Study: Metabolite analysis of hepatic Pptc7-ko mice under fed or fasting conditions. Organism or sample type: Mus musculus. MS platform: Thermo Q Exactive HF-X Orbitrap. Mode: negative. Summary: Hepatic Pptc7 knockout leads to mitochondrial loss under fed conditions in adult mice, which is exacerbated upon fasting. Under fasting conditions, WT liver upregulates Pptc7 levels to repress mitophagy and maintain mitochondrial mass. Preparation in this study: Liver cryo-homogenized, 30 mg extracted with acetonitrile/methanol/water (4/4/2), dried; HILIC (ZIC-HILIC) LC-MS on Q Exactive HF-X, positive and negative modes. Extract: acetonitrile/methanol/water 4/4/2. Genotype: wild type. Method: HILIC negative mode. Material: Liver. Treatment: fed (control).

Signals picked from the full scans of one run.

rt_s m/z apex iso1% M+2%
22 174.001 7.0e5 - -
23 244.908 2.8e6 6 99
23 248.902 8.8e5 - -
23 114.935 2.1e6 - -
23 285.116 1.3e6 - -
24 421.226 1.2e6 - -
24 140.985 6.4e5 - -
25 379.216 3.1e6 - -
25 116.024 1.5e6 - -
25 91.029 1.0e6 - -
25 328.071 3.7e6 - -
25 220.083 3.3e6 - -
25 287.994 8.0e5 - -
25 349.241 7.3e5 - -
26 493.336 4.4e6 - -
26 244.897 4.0e6 - -
26 204.088 2.9e6 - -
26 551.305 1.3e6 - -
26 404.069 7.8e5 - -
26 238.072 7.4e5 - -
26 547.307 5.2e6 - -
26 347.151 2.9e6 - -
26 350.125 2.4e6 - -
26 388.092 1.5e6 - -
26 277.021 1.4e6 - -
26 137.986 1.0e6 - -
26 365.033 7.5e5 - -
27 425.258 5.3e6 - -
27 479.283 4.0e6 26 -
27 172.133 3.1e6 - -
27 85.003 2.3e6 - -
27 464.268 1.8e6 - -
27 314.072 1.1e6 - -
27 565.284 6.0e5 - -
27 336.909 1.7e6 - -
27 307.158 1.0e6 - -
27 493.300 7.2e5 - -
27 146.907 7.0e5 - -
28 493.153 5.2e6 24 -
28 616.461 4.7e6 - -
28 521.266 4.4e6 34 -
28 588.431 3.4e6 - -
28 381.195 3.1e6 - -
28 279.127 3.0e6 - -
28 156.998 2.3e6 - -
28 241.056 1.6e6 - -
28 209.948 1.5e6 - -
28 553.320 1.4e6 - -
28 136.990 1.4e6 - -
28 284.009 1.4e6 - -
28 395.211 1.3e6 - -
28 509.330 1.2e6 - -
28 276.000 1.1e6 - -
28 235.973 1.0e6 - -
28 225.994 6.2e5 - -
28 235.953 4.4e6 - -
28 506.291 4.0e6 - -
28 403.264 4.0e6 - -
28 162.981 3.7e6 - -
28 298.061 3.5e6 - -
28 443.247 3.1e6 - -
28 495.277 3.1e6 30 -
28 91.021 3.0e6 - -
28 135.970 2.9e6 - -
28 305.939 2.0e6 - -
28 217.878 1.8e6 - -
28 149.009 1.7e6 - -
28 466.284 1.6e6 - -
28 195.069 1.5e6 - -
28 493.261 1.4e6 - -
28 653.406 1.2e6 - -
28 446.258 1.2e6 - -
28 380.210 1.2e6 - -
28 241.144 1.1e6 - -
28 166.040 1.0e6 - -
28 273.044 9.8e5 - -
28 291.000 7.6e5 - -
29 268.032 4.8e6 - -
29 281.142 4.4e6 - -
29 567.299 4.4e6 - -
29 499.310 4.2e6 - -
29 420.249 3.5e6 - -
29 344.029 2.3e6 - -
29 247.170 2.1e6 - -
29 333.152 1.6e6 - -
29 379.215 1.5e6 - -
29 181.053 1.5e6 - -
29 353.176 1.4e6 - -
29 543.296 1.2e6 - -
29 253.089 9.5e5 - -
29 275.168 5.3e6 - -
29 388.155 4.9e6 - -
29 374.723 4.8e6 - -
29 358.212 3.9e6 - -
29 221.154 3.8e6 - -
29 361.187 3.6e6 - -
29 314.052 3.6e6 - -
29 376.595 1.9e6 - -
29 240.058 1.8e6 - -
29 283.991 1.8e6 - -
29 370.923 1.4e6 - -
29 469.247 1.4e6 - -
29 215.001 1.2e6 - -
29 272.057 1.1e6 - -
29 489.277 1.1e6 - -
29 339.978 1.1e6 - -
29 632.772 7.2e5 - -
30 153.018 5.1e6 - -
30 96.959 4.6e6 - -
30 243.977 3.2e6 - -
30 289.642 2.9e6 - -
30 335.983 2.6e6 - -
30 293.954 2.4e6 - -
30 204.088 2.0e6 - -
30 166.978 1.8e6 - -
30 750.407 1.8e6 - -
30 290.278 1.8e6 - -
30 224.027 1.5e6 - -
30 144.048 1.4e6 - -
30 412.825 1.1e6 - -
30 121.028 9.4e5 - -
30 397.205 4.5e6 - -
30 173.957 4.4e6 18 -
30 242.082 4.0e6 - -
30 174.954 3.9e6 - -
30 268.014 3.8e6 - -
30 187.006 3.7e6 - -
30 128.071 3.1e6 - -
30 393.064 2.4e6 - -
30 129.055 2.2e6 - -
30 414.232 2.1e6 - -
30 308.153 2.1e6 - -
30 183.004 1.7e6 - -
30 509.149 1.6e6 - -
31 430.263 5.3e6 - -
31 383.220 4.9e6 - -
31 269.045 4.1e6 - -
31 428.247 4.0e6 - -
31 254.012 3.1e6 - -
31 229.017 1.9e6 - -
31 236.108 1.9e6 - -
31 412.252 1.8e6 - -
31 163.075 1.4e6 - -
31 379.252 4.9e6 - -
31 408.221 4.3e6 - -
31 384.222 4.1e6 - -
31 289.179 3.6e6 - -
31 513.289 3.3e6 - -
31 222.093 2.7e6 - -
31 228.000 2.3e6 - -
31 303.998 1.5e6 - -
31 300.877 1.4e6 - -
31 79.956 1.1e6 - -
31 523.272 7.8e5 - -
32 356.190 4.9e6 - -
32 267.233 4.2e6 - -
32 395.291 3.4e6 - -
32 342.174 3.1e6 - -
32 332.190 2.8e6 - -
32 386.198 2.2e6 - -
32 352.179 2.2e6 - -
32 447.307 2.0e6 - -
32 203.001 1.9e6 - -
32 367.212 1.7e6 - -
32 135.989 1.5e6 - -
32 273.691 3.0e6 - -
32 374.939 2.0e6 - -
32 274.275 1.9e6 - -
32 557.456 1.8e6 - -
33 113.280 5.4e6 - -
33 299.259 4.5e6 - -
33 269.212 4.3e6 - -
33 395.243 3.9e6 - -
33 152.977 3.9e6 - -
33 343.025 3.8e6 - -
33 112.373 3.0e6 - -
33 493.282 2.5e6 - -
33 295.228 2.0e6 - -
33 175.980 1.9e6 - -
33 290.143 1.8e6 - -
33 335.023 1.6e6 - -
33 208.973 1.2e6 - -
33 320.671 4.4e6 - -
33 241.087 4.4e6 - -
33 212.005 4.3e6 - -
33 112.627 3.0e6 - -
33 321.411 2.8e6 - -
33 112.432 2.7e6 - -
33 113.342 2.7e6 - -
33 93.034 2.5e6 - -
33 157.123 2.5e6 - -
33 490.263 2.2e6 - -
34 302.143 5.0e6 - -
34 288.127 2.9e6 - -
34 115.075 2.9e6 - -
34 271.228 2.5e6 - -
34 121.028 2.2e6 - -
34 253.050 2.2e6 - -
34 112.692 2.0e6 - -
34 98.948 1.7e6 - -
